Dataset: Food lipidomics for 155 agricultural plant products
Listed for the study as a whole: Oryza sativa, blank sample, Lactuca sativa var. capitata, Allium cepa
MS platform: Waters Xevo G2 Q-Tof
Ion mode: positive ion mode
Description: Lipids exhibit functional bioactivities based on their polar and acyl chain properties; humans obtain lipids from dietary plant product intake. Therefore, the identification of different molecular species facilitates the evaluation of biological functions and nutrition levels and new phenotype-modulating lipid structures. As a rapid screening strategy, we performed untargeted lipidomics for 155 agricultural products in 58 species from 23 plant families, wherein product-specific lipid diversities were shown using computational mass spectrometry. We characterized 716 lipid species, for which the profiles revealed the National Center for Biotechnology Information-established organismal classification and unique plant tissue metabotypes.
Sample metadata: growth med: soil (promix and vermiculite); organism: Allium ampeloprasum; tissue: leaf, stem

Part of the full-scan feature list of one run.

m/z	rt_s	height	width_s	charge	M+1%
915.8656	630	4.0e2	3	-	-
219.1715	630	3.4e2	2	-	-
690.5074	630	7.5e2	1	-	-
167.0309	630	5.2e2	2	-	-
688.5018	630	4.5e2	2	-	-
895.5340	630	3.8e2	2	-	-
824.8178	630	6.0e2	6	-	-
892.5292	630	4.9e2	2	-	-
1205.0489	630	3.3e2	2	-	-
888.8598	630	3.0e2	2	-	-
1220.0674	630	2.9e2	4	-	-
279.1516	630	2.7e2	2	-	-
1220.0396	630	5.9e2	3	-	-
714.5093	630	5.0e2	3	1	72
914.8618	630	5.0e2	2	-	-
758.5592	630	4.4e2	4	-	-
894.5625	630	4.1e2	3	-	-
139.1262	630	3.1e2	3	-	-
125.1081	630	2.7e2	3	-	-
209.0788	630	2.7e2	5	-	-
392.2888	631	5.2e2	3	-	-
758.5745	631	5.0e2	4	-	-
537.4346	631	2.7e2	4	-	-
1020.9214	631	3.2e2	2	-	-
171.1476	631	4.5e2	3	-	-
926.8512	632	4.4e2	2	-	-
928.8812	632	2.7e2	2	-	-
1219.0571	632	4.9e2	2	-	-
207.1634	632	3.2e2	4	-	-
1354.2868	632	2.9e2	2	-	-
979.9054	632	6.5e2	3	1	50
784.5661	632	3.1e2	2	-	-
338.3495	632	4.3e2	1	-	-
391.2860	633	1.4e3	2	-	-
690.4906	633	3.6e2	2	-	-
978.9053	633	6.9e2	6	-	-
967.8972	633	1.1e3	2	-	-
199.1726	633	2.7e2	4	-	-
170.1307	633	1.1e3	6	-	-
979.8914	634	5.9e2	3	-	-
873.5843	634	2.9e2	2	-	-
782.5511	634	3.2e2	2	-	-
1004.9523	634	3.3e2	2	-	-
450.3428	634	2.7e2	3	-	-
536.4354	634	5.4e2	4	-	-
1221.0622	634	3.6e2	2	-	-
338.3445	634	3.5e2	1	-	-
688.5013	635	3.4e2	1	-	-
139.1260	635	3.2e2	5	-	-
190.9592	635	8.8e2	10	-	-
392.2907	635	4.8e2	5	-	-
279.1581	635	4.1e2	3	-	-
129.1005	635	3.8e2	1	-	-
149.0241	635	1.1e3	19	-	-
894.5421	635	5.9e2	2	-	-
1008.9094	635	2.9e2	2	-	-
695.4614	635	2.8e2	9	-	-
171.1539	635	2.7e2	2	-	-
1057.8061	636	3.1e2	3	-	-
1056.7806	636	2.9e2	4	-	-
872.5826	636	7.9e2	4	-	-
782.5804	636	3.3e2	4	-	-
149.9320	637	1.1e3	33	-	-
758.5483	637	4.9e2	2	-	-
1008.9308	637	4.2e2	2	-	-
338.3380	637	3.9e2	3	-	-
130.0500	637	3.6e2	1	-	-
1055.7961	637	2.9e2	2	-	-
871.5895	637	9.0e2	2	-	-
1057.7765	637	5.6e2	2	-	-
1007.9153	637	5.3e2	2	-	-
111.0888	637	2.7e2	3	-	-
894.5644	637	2.7e2	2	-	-
691.5117	638	3.0e2	4	-	-
118.0889	638	4.1e2	2	-	-
893.5387	638	6.4e2	5	-	-
111.0925	638	3.6e2	3	-	-
714.4966	639	4.1e2	1	-	-
171.1409	639	4.5e2	3	-	-
695.4611	639	4.5e2	2	-	-
927.8745	639	3.7e2	1	-	-
198.1636	639	2.8e2	1	-	-
147.9283	640	5.7e2	2	-	-
953.7115	640	3.8e2	3	-	-
118.0862	640	2.9e2	3	-	-
636.6432	640	4.2e2	3	-	-
688.4974	640	3.2e2	2	-	-
427.3711	640	4.9e2	1	-	-
536.4530	640	2.7e2	2	-	-
690.5039	641	5.4e2	5	-	-
966.8923	641	5.3e2	1	-	-
688.4826	641	4.8e2	3	-	-
1217.9476	641	3.5e2	3	-	-
116.1108	641	3.0e2	2	-	-
871.5761	641	1.3e3	4	-	-
188.9602	641	9.0e2	6	-	-
167.0382	641	4.5e2	3	-	-
979.8617	641	8.2e2	2	-	-
926.8624	641	6.6e2	2	-	-
905.8717	641	5.2e2	3	-	-
1020.8913	641	3.4e2	1	-	-
955.7377	641	3.3e2	2	-	-
906.8839	641	7.4e2	1	-	-
619.6183	641	6.7e2	3	-	-
1127.0507	641	6.0e2	3	1	99
171.1499	641	5.0e2	2	-	-
979.8839	642	8.3e2	3	-	-
714.5143	642	5.5e2	2	-	-
980.8704	642	3.5e2	1	-	-
156.1149	642	2.8e2	1	-	-
188.9567	642	1.1e3	3	-	-
962.8861	642	4.1e2	2	-	-
139.0481	643	2.8e2	3	-	-
866.8644	643	1.4e3	4	1	30
872.5717	643	7.7e2	3	-	-
893.5406	643	6.1e2	1	-	-
905.8820	643	6.1e2	3	-	-
956.7283	643	2.9e2	2	-	-
1019.8992	643	5.6e2	4	-	-
907.5239	643	3.3e2	2	-	-
906.8738	643	5.2e2	1	-	-
690.4928	643	5.1e2	2	-	-
1021.9024	643	4.6e2	2	-	-
894.5202	643	3.6e2	2	-	-
1127.0787	644	6.2e2	2	1	62
619.6054	644	3.4e2	2	-	-
636.6540	644	3.0e2	2	-	-
1215.9107	644	2.9e2	2	-	-
981.8963	644	2.8e2	1	-	-
953.7386	644	2.8e2	2	-	-
955.7210	644	4.4e2	4	-	-
1020.8745	644	2.8e2	2	-	-
338.3422	644	4.8e2	2	-	-
688.4965	645	3.4e2	5	-	-
147.9323	645	1.5e3	4	-	-
871.5554	645	8.2e2	3	-	-
190.9581	645	6.0e2	2	-	-
1217.9134	645	2.8e2	3	-	-
392.2879	646	5.7e2	3	-	-
714.5161	646	4.1e2	4	-	-
893.5532	646	4.3e2	4	-	-
782.5660	646	3.7e2	1	-	-
758.5726	647	4.5e2	2	-	-
190.9620	647	7.8e2	1	-	-
241.2071	647	4.8e2	1	-	-
207.1562	647	3.0e2	2	-	-
167.0361	647	4.4e2	4	-	-
392.2968	647	4.2e2	1	-	-
207.1612	647	3.2e2	3	-	-
338.3552	648	3.7e2	2	-	-
338.3377	648	4.3e2	5	-	-
1233.1017	648	3.3e2	1	-	-
158.1567	648	4.8e2	2	-	-
118.0915	648	4.4e2	2	-	-
979.8776	648	3.5e2	3	-	-
907.5253	648	3.0e2	3	-	-
786.5923	648	2.9e2	2	-	-
1275.1160	648	2.8e2	1	-	-
536.4180	649	4.7e2	2	-	-
199.1737	649	3.3e2	2	-	-
537.4397	649	3.4e2	2	-	-
893.5356	649	4.6e2	6	-	-
1234.0804	649	3.4e2	1	-	-
241.2007	650	3.5e2	2	-	-
279.1669	650	8.2e2	2	-	-
716.4804	650	2.9e2	2	-	-
714.5194	650	3.6e2	3	-	-
118.0873	651	4.7e2	3	-	-
988.9397	651	3.0e2	2	-	-
710.4688	651	3.6e2	1	-	-
719.4584	651	3.4e2	1	-	-
782.5770	651	3.4e2	5	-	-
758.5527	651	3.4e2	3	1	72
1046.7707	651	3.3e2	2	-	-
951.5892	651	2.8e2	2	-	-
171.1507	652	3.1e2	2	-	-
147.9284	653	9.6e2	2	-	-
872.5845	653	5.5e2	5	-	-
167.0333	653	3.5e2	2	-	-
720.7499	653	5.1e2	2	-	-
536.4365	653	4.6e2	5	-	-
694.7482	653	9.5e2	2	-	-
338.3417	653	7.1e2	2	-	-
170.1305	654	1.2e3	18	-	-
893.5477	654	5.6e2	2	-	-
956.9361	654	3.6e2	3	-	-
956.8899	654	1.0e3	3	-	-
688.4901	654	5.0e2	4	-	-
125.1051	654	4.8e2	2	-	-
996.9280	654	3.6e2	1	-	-
692.5188	654	2.8e2	3	-	-
905.8914	654	8.2e2	3	1	34
1044.7881	654	3.0e2	2	-	-
956.8716	654	2.7e2	3	-	-
904.8712	655	1.2e3	2	-	-
758.5700	655	6.6e2	3	-	-
956.9145	655	5.9e2	4	-	-
995.9374	655	4.9e2	3	-	-
690.5184	655	3.9e2	2	-	-
982.9322	655	3.9e2	3	1	46
